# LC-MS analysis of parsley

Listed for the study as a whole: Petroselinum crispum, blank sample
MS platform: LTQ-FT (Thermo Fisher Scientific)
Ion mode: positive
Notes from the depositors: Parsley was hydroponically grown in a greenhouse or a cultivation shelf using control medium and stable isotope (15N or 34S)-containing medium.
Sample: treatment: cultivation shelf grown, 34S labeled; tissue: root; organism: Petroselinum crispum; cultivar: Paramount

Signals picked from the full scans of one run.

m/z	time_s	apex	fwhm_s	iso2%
196.017	303	1.7e4	64	-
271.060	307	3.1e4	57	-
199.029	343	1.4e4	138	-
562.953	343	1.3e4	68	-
517.719	343	1.3e4	74	-
562.072	343	1.3e4	50	-
391.283	360	1.9e4	245	-
199.988	368	2.4e4	207	-
227.982	410	1.7e4	249	-
436.341	505	1.8e4	213	-
198.185	534	1.5e4	257	-
324.206	547	4.2e4	261	-
561.195	577	1.1e5	19	-
1127.642	577	6.5e4	23	-
359.483	577	6.5e4	25	-
845.081	577	4.6e4	26	-
566.934	582	1.3e5	46	-
541.930	582	8.6e4	38	-
395.960	586	1.6e5	46	-
496.938	586	9.5e4	38	-
146.030	586	7.7e4	55	-
630.943	586	5.6e4	25	-
596.921	590	1.3e5	43	-
643.877	590	1.1e5	37	-
452.950	590	1.1e5	43	-
453.948	590	1.0e5	55	-
502.460	590	9.3e4	29	-
510.940	590	8.4e4	42	-
585.887	590	8.3e4	43	-
283.026	590	6.0e4	42	-
962.244	593	1.7e5	46	-
710.906	593	1.6e5	38	-
562.072	593	1.5e5	36	-
595.925	593	1.2e5	29	-
378.996	593	1.1e5	55	-
458.968	593	1.1e5	38	-
667.912	593	1.1e5	42	-
304.969	593	9.9e4	29	-
653.912	593	9.5e4	32	-
481.945	593	9.0e4	37	-
567.594	593	8.7e4	33	-
967.416	597	1.7e5	46	-
709.908	597	1.6e5	38	-
711.905	597	1.6e5	43	-
1120.606	597	1.5e5	43	-
584.893	597	1.4e5	46	-
560.322	597	1.4e5	43	-
401.939	597	1.3e5	32	-
459.464	597	1.3e5	46	-
681.912	597	1.2e5	46	-
610.879	597	1.2e5	29	-
402.935	597	1.2e5	46	-
675.753	597	1.1e5	46	-
565.931	597	9.1e4	51	-
611.884	597	9.1e4	37	-
482.947	597	8.7e4	29	-
355.979	597	8.5e4	46	-
511.940	597	8.2e4	37	-
396.958	597	7.3e4	32	-
750.205	602	1.7e5	36	-
959.683	602	1.6e5	33	-
612.884	602	1.6e5	46	40
309.974	602	1.5e5	50	-
509.939	602	1.3e5	46	-
397.956	602	1.2e5	17	-
610.570	602	1.2e5	41	-
511.935	602	1.1e5	33	-
630.438	602	1.1e5	21	-
868.846	602	1.0e5	25	-
631.440	602	1.0e5	28	-
491.274	602	9.6e4	46	-
518.837	602	9.5e4	46	-
495.943	602	9.5e4	46	-
553.434	602	9.4e4	32	-
518.090	602	8.5e4	51	-
402.974	602	6.7e4	38	-
312.077	602	5.2e4	21	-
400.938	606	1.7e5	42	-
748.648	606	1.5e5	17	-
677.019	606	1.4e5	46	-
583.895	606	1.3e5	33	-
351.001	606	1.1e5	46	-
220.982	606	9.4e4	42	-
174.025	606	7.9e4	46	-
310.976	606	6.9e4	42	-
295.969	611	9.5e4	12	-
164.067	611	8.5e4	46	-
324.206	628	3.4e4	30	-
602.698	652	1.3e5	21	-
586.722	652	6.3e4	26	-
772.618	652	5.1e4	26	-
754.650	652	4.8e4	26	-
520.732	652	4.7e4	21	-
266.851	652	4.7e4	21	-
384.759	656	1.6e5	25	-
282.826	656	1.6e5	26	-
526.688	656	1.4e5	13	-
468.721	656	1.4e5	21	-
458.700	656	1.3e5	29	-
300.798	656	1.2e5	22	-
